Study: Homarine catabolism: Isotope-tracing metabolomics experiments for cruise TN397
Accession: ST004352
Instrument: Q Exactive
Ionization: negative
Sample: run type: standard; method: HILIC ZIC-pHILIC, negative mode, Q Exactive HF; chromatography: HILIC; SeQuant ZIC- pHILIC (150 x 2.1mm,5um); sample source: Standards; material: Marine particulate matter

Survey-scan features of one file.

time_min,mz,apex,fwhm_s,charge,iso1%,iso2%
2.11,160.070,6.8e4,9,-,-,-
2.11,137.071,6.4e4,29,-,-,-
2.11,293.176,5.7e4,23,-,-,-
2.11,173.058,5.2e4,7,-,-,-
2.13,116.034,5.9e4,32,-,-,-
2.13,99.055,5.6e4,15,-,-,-
2.14,196.028,4.6e5,6,-,-,-
2.14,71.013,7.1e4,21,-,-,-
2.14,129.055,6.4e4,6,-,-,-
2.14,227.129,4.8e4,15,-,-,-
2.16,66.017,7.9e4,21,-,-,-
2.16,257.116,5.6e4,9,-,-,-
2.16,187.081,5.5e4,17,-,-,-
2.17,61.011,7.3e4,10,-,-,-
2.17,162.030,4.2e4,7,-,-,-
2.19,61.036,8.4e4,17,-,-,-
2.19,80.024,8.1e4,29,-,-,-
2.19,336.328,4.9e4,7,-,-,-
2.21,135.044,1.4e5,5,-,-,-
2.21,92.020,7.9e4,7,-,-,-
2.21,241.073,6.4e4,8,-,-,-
2.21,97.003,5.6e4,32,-,-,-
2.21,135.019,4.8e4,13,-,-,-
2.21,160.087,4.0e4,9,-,-,-
2.22,93.000,1.2e5,5,-,-,-
2.22,74.990,1.1e5,4,-,-,-
2.22,200.058,8.7e4,13,-,-,-
2.24,221.155,4.9e4,20,-,-,-
2.25,192.089,4.5e4,6,-,-,-
2.25,252.101,3.9e4,16,-,-,-
2.27,237.125,4.6e5,29,1,14,-
2.27,152.997,3.0e5,4,-,-,-
2.27,149.046,2.6e5,22,-,-,-
2.27,123.067,1.9e5,17,-,-,-
2.27,160.062,1.8e5,17,-,-,-
2.27,94.040,1.7e5,51,-,-,-
2.27,179.057,1.0e5,11,-,-,-
2.27,151.051,6.6e4,16,-,-,-
2.27,61.005,6.5e4,11,-,-,-
2.27,93.020,6.5e4,11,-,-,-
2.27,126.066,6.3e4,14,-,-,-
2.27,149.054,5.9e4,17,-,-,-
2.27,159.031,5.7e4,24,-,-,-
2.27,112.059,5.3e4,10,-,-,-
2.27,176.046,5.2e4,13,-,-,-
2.27,114.055,4.4e4,29,-,-,-
2.27,155.045,4.1e4,7,-,-,-
2.28,135.067,3.1e5,17,-,-,-
2.28,202.073,2.5e5,6,-,-,-
2.28,119.060,1.7e5,7,-,-,-
2.28,237.089,7.6e4,14,-,-,-
2.28,110.071,7.1e4,16,-,-,-
2.28,119.048,7.0e4,6,-,-,-
2.28,223.074,6.4e4,17,-,-,-
2.28,92.026,5.9e4,9,-,-,-
2.28,124.059,5.3e4,8,-,-,-
2.28,99.055,5.3e4,19,-,-,-
2.28,179.093,4.7e4,10,-,-,-
2.28,125.054,4.5e4,14,-,-,-
2.28,187.098,4.3e4,5,-,-,-
2.30,121.029,2.5e5,6,-,-,-
2.30,66.017,5.2e4,5,-,-,-
2.30,148.070,4.7e4,20,-,-,-
2.30,119.043,4.4e4,5,-,-,-
2.30,168.077,4.4e4,8,-,-,-
2.30,199.062,4.1e4,17,-,-,-
2.30,112.014,4.0e4,20,-,-,-
2.31,90.970,1.1e5,18,-,-,-
2.31,115.014,5.8e4,47,-,-,-
2.31,157.012,4.5e4,12,-,-,-
2.33,85.028,2.6e5,174,-,-,-
2.33,169.098,1.7e5,50,-,-,-
2.33,115.006,7.9e4,51,-,-,-
2.33,178.073,4.5e4,7,-,-,-
2.33,132.039,4.4e4,18,-,-,-
2.33,107.060,4.2e4,10,-,-,-
2.34,74.993,1.4e5,23,-,-,-
2.36,61.027,8.1e4,18,-,-,-
2.39,213.074,6.9e4,8,-,-,-
2.40,109.028,5.1e4,10,-,-,-
2.42,115.003,5.6e4,26,-,-,-
2.43,61.036,1.0e5,20,-,-,-
2.45,337.907,3.8e4,11,-,-,-
2.47,156.030,1.2e5,11,-,-,-
2.48,146.965,6.6e4,23,-,-,-
2.53,61.017,4.2e5,4,-,-,-
2.53,61.005,6.8e4,7,-,-,-
2.54,100.076,6.1e4,13,-,-,-
2.54,151.051,4.1e4,10,-,-,-
2.56,117.020,8.1e4,7,-,-,-
2.56,172.070,6.4e4,10,-,-,-
2.56,93.020,6.0e4,11,-,-,-
2.60,293.176,4.6e4,27,-,-,-
2.60,164.065,3.8e4,20,-,-,-
2.62,61.017,4.7e5,12,-,-,-
2.62,68.024,4.6e4,9,-,-,-
2.63,61.002,1.8e5,9,-,-,-
2.63,205.073,4.2e4,9,-,-,-
2.63,122.054,3.9e4,17,-,-,-
2.65,116.024,1.4e5,5,-,-,-
2.66,149.054,3.9e4,6,-,-,-
2.71,124.011,7.4e4,29,-,-,-
2.71,95.975,6.4e4,15,-,-,-
2.71,189.089,4.1e4,5,-,-,-
2.73,62.012,4.3e4,6,-,-,-
2.73,80.011,4.1e4,19,-,-,-
2.74,83.043,6.1e4,9,-,-,-
2.74,132.019,5.7e4,19,-,-,-
2.74,158.055,5.5e4,11,-,-,-
2.74,255.100,5.4e4,6,-,-,-
2.74,176.093,4.5e4,6,-,-,-
2.74,126.066,4.3e4,6,-,-,-
2.74,178.073,4.3e4,5,-,-,-
2.74,134.054,4.2e4,15,-,-,-
2.76,180.077,5.6e4,10,-,-,-
2.76,123.030,4.7e4,19,-,-,-
2.76,61.010,4.6e4,12,-,-,-
2.77,125.007,4.2e5,28,-,-,-
2.77,61.004,8.9e4,7,-,-,-
2.77,61.043,5.0e4,14,-,-,-
2.79,125.015,6.8e4,26,-,-,-
2.79,200.057,5.6e4,7,-,-,-
2.79,159.031,5.4e4,22,-,-,-
2.79,131.061,4.2e4,6,-,-,-
2.82,334.101,6.9e4,30,-,-,-
2.82,337.907,6.2e4,15,-,-,-
2.82,172.070,5.9e4,6,-,-,-
2.82,238.128,4.2e4,22,-,-,-
2.82,221.155,3.9e4,10,-,-,-
2.83,79.956,3.2e5,30,-,-,-
2.83,169.014,1.7e5,12,-,-,-
2.83,116.933,6.8e4,11,-,-,-
2.83,189.089,6.4e4,10,-,-,-
2.83,269.014,5.7e4,16,-,-,-
2.83,128.009,3.8e4,11,-,-,-
2.85,61.001,4.3e5,5,-,-,-
2.85,121.040,3.1e5,24,-,-,-
2.85,114.935,1.2e5,13,-,-,-
2.85,114.055,7.5e4,8,-,-,-
2.85,293.177,6.6e4,11,-,-,-
2.85,139.062,6.4e4,12,-,-,-
2.85,239.113,4.7e4,62,-,-,-
2.86,115.014,5.5e4,48,-,-,-
2.86,66.017,4.8e4,19,-,-,-
2.88,61.027,8.5e4,13,-,-,-
2.89,153.981,1.1e5,13,-,-,-
2.89,96.019,7.5e4,7,-,-,-
2.89,80.024,6.4e4,56,-,-,-
2.95,103.029,7.0e4,18,-,-,-
2.95,68.024,6.6e4,15,-,-,-
2.95,230.105,6.5e4,6,-,-,-
2.95,132.020,6.2e4,17,-,-,-
2.95,137.054,5.3e4,8,-,-,-
2.95,223.074,5.0e4,9,-,-,-
2.95,116.034,4.7e4,9,-,-,-
2.95,124.059,4.6e4,5,-,-,-
2.97,165.078,1.6e5,5,-,-,-
2.97,149.054,6.1e4,36,-,-,-
2.97,197.083,5.4e4,9,-,-,-
3.00,61.026,5.9e4,7,-,-,-
3.00,210.059,4.1e4,7,-,-,-
3.02,141.001,4.4e4,19,-,-,-
3.08,61.003,1.4e5,9,-,-,-
3.12,151.051,4.6e4,28,-,-,-
3.14,146.072,3.2e5,9,-,-,-
3.14,116.024,3.1e5,7,-,-,-
3.14,123.067,1.8e5,53,-,-,-
3.14,61.036,1.4e5,13,-,-,-
3.14,117.020,1.3e5,15,-,-,-
3.14,114.935,8.3e4,57,-,-,-
3.14,159.031,7.3e4,14,-,-,-
3.14,134.054,6.8e4,14,-,-,-
3.14,99.055,6.4e4,42,-,-,-
3.14,172.070,5.8e4,32,-,-,-
3.14,255.100,5.7e4,16,-,-,-
3.14,119.048,5.7e4,10,-,-,-
3.14,96.019,5.3e4,8,-,-,-
3.14,176.094,5.1e4,9,-,-,-
3.14,205.073,4.1e4,14,-,-,-
3.15,166.062,8.1e4,15,-,-,-
3.15,193.073,6.0e4,37,-,-,-
3.15,229.084,5.2e4,37,-,-,-
3.15,135.038,4.5e4,7,-,-,-
3.17,243.100,7.2e4,12,-,-,-
3.17,131.043,5.0e4,27,-,-,-
3.17,139.062,4.7e4,7,-,-,-
3.17,178.073,4.7e4,10,-,-,-
3.17,160.070,4.6e4,17,-,-,-
3.17,106.060,4.2e4,11,-,-,-
3.17,126.066,4.1e4,22,-,-,-
3.18,218.105,6.4e4,10,-,-,-
3.18,191.057,6.3e4,16,-,-,-
3.18,147.056,5.5e4,27,-,-,-
3.18,223.074,5.5e4,10,-,-,-
3.18,132.039,4.8e4,26,-,-,-
3.18,152.082,4.2e4,12,-,-,-
3.20,61.027,1.2e5,11,-,-,-
3.20,93.045,9.0e4,21,-,-,-
3.20,147.030,8.2e4,10,-,-,-
3.20,170.047,5.5e4,18,-,-,-
3.20,179.057,5.4e4,13,-,-,-
3.20,164.065,5.2e4,30,-,-,-
3.20,108.032,5.1e4,19,-,-,-
3.20,148.070,5.1e4,11,-,-,-
3.20,124.059,4.6e4,7,-,-,-
3.21,336.328,7.2e4,14,-,-,-
3.21,157.012,4.6e4,8,-,-,-
3.28,137.054,4.3e4,12,-,-,-
3.29,221.155,4.8e4,32,-,-,-
3.29,206.047,4.5e4,18,-,-,-
3.31,61.009,5.1e4,10,-,-,-
3.32,61.001,1.4e5,8,-,-,-
3.32,115.003,3.8e4,6,-,-,-
3.34,116.933,4.3e4,12,-,-,-
3.34,187.081,4.0e4,7,-,-,-
3.35,97.003,6.5e4,19,-,-,-
3.35,110.071,4.4e4,9,-,-,-
3.37,61.017,2.8e5,5,-,-,-
3.37,337.907,4.6e4,18,-,-,-
3.38,80.916,5.1e4,40,-,-,-
3.41,91.039,4.3e4,4,-,-,-
3.43,116.034,5.9e4,5,-,-,-
3.43,119.048,5.2e4,6,-,-,-
3.43,178.073,4.8e4,10,-,-,-
3.43,227.114,4.2e4,10,-,-,-
3.44,92.050,1.1e5,28,-,-,-
3.44,178.062,7.1e4,43,-,-,-
3.44,95.975,6.5e4,52,-,-,-
3.44,126.030,5.6e4,22,-,-,-
3.46,210.059,9.2e4,13,-,-,-
3.46,154.061,5.2e4,60,-,-,-
3.46,473.285,5.2e4,8,-,-,-
3.46,66.017,4.8e4,9,-,-,-
3.46,96.984,4.3e4,24,-,-,-
3.46,132.019,4.1e4,27,-,-,-
3.47,112.998,1.6e5,39,-,-,-
3.47,200.057,6.2e4,16,-,-,-
3.47,171.138,6.0e4,17,-,-,-
3.47,108.032,4.1e4,14,-,-,-
3.49,128.034,7.9e4,52,-,-,-
3.49,237.089,6.5e4,37,-,-,-
3.49,96.019,6.3e4,21,-,-,-
3.49,137.054,6.1e4,18,-,-,-
3.49,80.011,5.5e4,26,-,-,-
3.49,152.082,5.2e4,10,-,-,-
3.49,108.045,5.1e4,19,-,-,-
3.49,128.009,5.1e4,21,-,-,-
3.49,192.089,4.3e4,15,-,-,-
3.50,61.027,1.1e5,8,-,-,-
3.50,68.024,7.7e4,32,-,-,-
3.50,61.010,6.2e4,16,-,-,-
3.50,103.029,5.0e4,11,-,-,-
3.50,124.059,5.0e4,17,-,-,-
3.50,129.030,4.7e4,28,-,-,-
3.52,211.058,2.1e5,17,-,-,-
3.52,146.046,1.4e5,18,-,-,-
3.52,117.019,1.0e5,9,-,-,-
3.52,136.991,1.0e5,13,-,-,-
3.52,215.074,8.2e4,47,-,-,-
3.52,131.043,6.1e4,26,-,-,-
3.52,187.081,4.7e4,7,-,-,-
3.52,180.077,4.1e4,7,-,-,-
3.53,166.062,1.1e5,10,-,-,-
3.53,191.057,5.6e4,17,-,-,-
3.53,189.089,4.9e4,9,-,-,-
3.56,116.034,8.5e4,5,-,-,-
3.56,176.057,6.5e4,13,-,-,-
3.56,126.066,4.2e4,7,-,-,-
3.56,107.060,3.8e4,5,-,-,-
3.58,61.009,5.9e4,7,-,-,-
3.58,221.155,5.5e4,19,-,-,-
3.58,80.916,5.1e4,17,-,-,-
3.61,159.031,4.3e4,13,-,-,-
3.64,93.019,5.5e4,41,-,-,-
3.64,206.047,4.7e4,16,-,-,-
3.64,239.113,4.6e4,52,-,-,-
3.66,214.081,8.5e4,19,-,-,-
3.66,139.062,5.1e4,15,-,-,-
3.67,123.011,2.5e5,8,-,-,-
3.67,149.059,1.4e5,21,-,-,-
3.67,61.004,1.3e5,20,-,-,-
3.69,61.027,1.2e5,18,-,-,-
3.69,146.965,6.0e4,13,-,-,-
3.69,171.138,4.7e4,14,-,-,-
3.69,132.030,4.3e4,13,-,-,-
3.70,180.077,4.4e4,9,-,-,-
3.70,129.055,3.9e4,6,-,-,-
3.73,71.013,6.2e4,43,-,-,-
3.75,126.030,5.4e4,6,-,-,-
3.77,179.997,5.4e4,7,-,-,-
3.78,170.047,4.7e4,10,-,-,-
3.78,112.014,4.5e4,50,-,-,-
3.80,205.160,1.2e5,106,-,-,-
3.80,61.010,7.3e4,17,-,-,-
3.81,238.128,6.3e4,17,-,-,-
3.81,82.048,3.9e4,7,-,-,-
3.84,114.055,5.7e4,41,-,-,-
3.87,61.004,9.3e4,11,-,-,-
3.89,152.082,6.1e4,5,-,-,-
3.89,80.011,5.0e4,11,-,-,-
3.90,239.140,6.3e4,55,-,-,-
3.90,221.155,5.4e4,9,-,-,-
3.92,172.957,1.6e5,42,-,-,-
3.92,96.984,6.3e4,30,-,-,-
3.92,336.328,6.3e4,17,-,-,-
3.92,110.975,6.1e4,7,-,-,-
3.95,61.017,4.1e5,5,-,-,-
3.97,61.011,6.6e4,23,-,-,-
3.97,197.083,4.2e4,11,-,-,-
3.97,107.060,3.9e4,12,-,-,-
3.98,108.019,4.9e5,4,-,-,-
3.98,202.073,4.4e5,4,-,-,-
3.98,189.078,4.3e5,4,-,-,-
3.98,160.062,3.8e5,4,-,-,-
3.98,108.039,3.2e5,4,-,-,-
3.98,200.094,3.0e5,4,-,-,-
3.98,179.057,2.9e5,4,-,-,-
3.98,164.082,2.7e5,4,-,-,-
3.98,216.089,2.7e5,4,-,-,-
3.98,191.093,2.6e5,4,-,-,-
3.98,135.055,2.5e5,25,-,-,-
3.98,112.985,2.4e5,4,-,-,-
3.98,187.062,2.3e5,32,-,-,-
3.98,94.004,2.3e5,5,-,-,-
3.98,178.062,2.3e5,5,-,-,-
3.98,112.040,2.2e5,4,-,-,-
3.98,137.046,2.2e5,5,-,-,-
3.98,204.089,2.1e5,4,-,-,-
3.98,94.040,2.1e5,4,-,-,-
3.98,152.046,2.1e5,4,-,-,-
3.98,225.089,2.1e5,4,-,-,-
3.98,109.051,2.0e5,5,-,-,-
3.98,137.082,1.8e5,9,-,-,-
3.98,193.073,1.8e5,5,-,-,-
3.98,164.046,1.7e5,4,-,-,-
3.98,119.048,1.6e5,4,-,-,-
3.98,154.061,1.6e5,5,-,-,-
3.98,84.027,1.6e5,36,-,-,-
3.98,112.051,1.6e5,4,-,-,-
3.98,176.082,1.6e5,4,-,-,-
3.98,150.030,1.6e5,11,-,-,-
3.98,201.078,1.5e5,6,-,-,-
3.98,141.066,1.4e5,5,-,-,-
3.98,151.051,1.3e5,4,-,-,-
3.98,137.071,1.3e5,10,-,-,-
3.98,201.089,1.2e5,10,-,-,-
3.98,229.085,1.2e5,6,-,-,-
3.98,61.027,1.2e5,22,-,-,-
3.98,126.030,1.2e5,5,-,-,-
3.98,108.032,1.1e5,7,-,-,-
3.98,159.031,1.0e5,4,-,-,-
3.98,180.078,9.2e4,5,-,-,-
3.98,237.089,8.3e4,16,-,-,-
3.98,147.056,7.9e4,14,-,-,-
3.98,199.062,7.6e4,10,-,-,-
3.98,148.070,7.5e4,15,-,-,-
3.98,189.089,7.4e4,31,-,-,-
3.98,231.100,7.3e4,7,-,-,-
3.98,114.055,6.6e4,13,-,-,-
3.98,108.045,6.5e4,11,-,-,-
3.98,79.956,5.7e4,5,-,-,-
3.98,158.055,5.7e4,22,-,-,-
3.98,115.014,5.6e4,9,-,-,-
3.98,116.034,5.5e4,7,-,-,-
3.98,251.105,4.5e4,6,-,-,-
3.98,123.579,4.0e4,14,-,-,-
4.00,82.953,1.8e5,9,-,-,-
4.00,115.039,6.6e4,90,-,-,-
4.01,61.002,1.4e5,22,-,-,-
4.01,84.950,1.0e5,7,-,-,-
4.03,213.074,7.1e4,15,-,-,-
4.03,96.019,5.7e4,17,-,-,-
4.06,165.041,4.5e4,6,-,-,-
4.09,123.011,3.4e5,6,-,-,-
4.09,218.105,1.3e5,6,-,-,-
4.09,243.100,1.2e5,11,-,-,-
4.09,187.073,1.1e5,41,-,-,-
4.09,200.058,1.0e5,35,-,-,-
4.09,205.073,7.5e4,39,-,-,-
4.09,170.047,6.0e4,24,-,-,-
4.09,182.047,5.5e4,27,-,-,-
4.09,149.035,4.3e4,8,-,-,-
4.13,123.030,4.5e4,8,-,-,-
4.15,95.013,9.9e4,11,-,-,-
4.16,61.017,3.9e5,18,-,-,-
4.18,169.014,9.5e4,9,-,-,-
4.18,160.070,6.1e4,27,-,-,-
4.18,129.030,5.6e4,24,-,-,-
4.18,115.014,5.2e4,8,-,-,-
4.19,249.970,1.8e5,193,-,-,-
4.19,172.070,6.0e4,22,-,-,-
4.19,336.328,5.1e4,6,-,-,-
4.21,152.011,3.2e5,13,-,-,-
4.21,227.105,1.0e5,23,-,-,-
4.21,110.071,1.0e5,19,-,-,-
4.21,95.975,7.4e4,24,-,-,-
4.21,134.054,7.3e4,61,-,-,-
4.21,187.081,7.3e4,9,-,-,-
4.21,158.035,6.1e4,15,-,-,-
4.22,107.061,8.0e4,6,-,-,-
